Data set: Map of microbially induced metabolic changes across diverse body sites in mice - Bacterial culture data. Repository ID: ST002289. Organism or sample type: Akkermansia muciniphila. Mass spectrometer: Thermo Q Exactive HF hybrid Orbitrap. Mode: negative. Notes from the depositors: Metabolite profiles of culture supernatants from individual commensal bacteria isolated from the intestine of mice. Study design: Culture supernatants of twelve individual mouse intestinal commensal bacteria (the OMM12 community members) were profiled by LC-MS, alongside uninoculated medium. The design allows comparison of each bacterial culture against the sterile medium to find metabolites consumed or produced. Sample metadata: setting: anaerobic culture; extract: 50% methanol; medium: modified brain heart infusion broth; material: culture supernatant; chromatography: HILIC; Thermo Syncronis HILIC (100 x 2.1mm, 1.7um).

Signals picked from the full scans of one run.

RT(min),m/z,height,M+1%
0.49,420.248,1.3e6,24
0.49,374.243,1.9e5,-
0.55,180.102,1.6e5,-
0.58,89.024,9.6e5,3
0.58,99.925,8.1e5,-
0.58,112.985,7.2e5,2
0.58,190.928,3.4e5,3
0.58,91.003,3.2e5,2
0.58,133.014,3.0e5,4
0.58,146.938,2.8e5,2
0.58,183.933,2.5e5,2
0.58,128.035,1.7e5,4
0.58,83.025,1.5e5,-
0.58,146.923,1.4e5,2
0.58,171.946,1.3e5,-
0.62,197.807,8.8e5,2
0.64,144.045,5.6e5,8
0.64,130.944,2.0e5,-
0.64,234.819,1.4e5,-
0.67,150.055,1.5e5,6
0.68,183.933,2.9e5,3
0.68,83.025,1.9e5,-
0.69,134.894,7.9e5,-
0.69,136.891,2.4e5,-
0.69,133.014,2.3e5,-
0.69,140.035,1.6e5,-
0.70,105.960,2.2e6,-
0.70,90.009,1.3e6,-
0.70,298.941,1.3e6,4
0.70,195.810,7.5e5,2
0.70,199.804,4.4e5,2
0.70,118.004,4.2e5,-
0.70,312.835,2.7e5,-
0.70,136.040,1.5e5,-
0.70,109.999,1.3e5,-
0.71,234.819,3.9e5,-
0.71,102.932,2.1e5,2
0.73,105.989,1.6e6,-
0.73,200.858,9.1e5,-
0.73,231.930,4.9e5,4
0.73,244.847,2.6e5,-
0.73,201.858,2.0e5,4
0.73,130.944,1.7e5,-
0.73,98.949,1.4e5,-
0.74,116.928,2.0e6,0
0.74,96.960,2.7e5,-
0.74,117.928,2.3e5,6
0.74,124.954,1.9e5,-
0.75,85.999,5.6e5,-
0.75,185.924,2.6e5,-
0.75,139.931,2.0e5,-
0.78,216.853,1.9e5,-
0.80,316.737,1.6e5,-
0.80,247.808,1.4e5,-
0.80,155.873,1.4e5,-
0.81,135.970,3.2e5,2
0.81,217.016,1.5e5,-
0.84,99.925,5.7e5,7
0.84,228.123,1.3e5,-
0.85,145.050,2.3e5,6
0.88,312.835,1.9e5,2
0.88,234.819,1.5e5,-
0.92,89.024,2.8e6,3
0.92,161.045,2.1e5,6
0.92,229.032,2.0e5,7
0.92,260.969,1.9e5,5
0.93,200.092,5.8e5,8
0.93,103.040,3.4e5,3
0.93,195.810,3.0e5,-
0.93,91.003,2.2e5,2
0.93,156.102,1.5e5,5
0.94,197.807,4.0e5,2
0.94,112.985,3.3e5,1
0.98,165.040,2.3e5,4
0.99,101.024,1.7e5,3
1.05,188.949,1.8e5,3
1.05,171.946,1.8e5,2
1.08,111.019,3.1e6,4
1.08,135.970,1.4e5,2
1.14,186.113,3.9e6,10
1.15,105.960,1.5e5,-
1.28,172.097,3.3e5,8
1.36,186.076,1.5e5,8
1.41,147.066,2.5e5,6
1.47,158.045,1.6e5,5
1.53,116.920,5.1e5,-
1.53,343.138,1.6e5,17
1.57,145.923,3.9e5,8
1.57,142.928,1.8e5,-
1.58,240.084,1.3e5,8
1.62,257.113,1.6e5,-
1.63,172.097,1.4e7,8
1.63,169.991,8.2e5,5
1.63,345.201,7.7e5,17
1.63,126.001,6.2e5,4
1.63,130.087,5.7e5,5
1.63,84.009,3.9e5,-
1.63,126.904,3.8e5,-
1.64,144.923,3.6e6,0
1.64,204.069,1.0e6,8
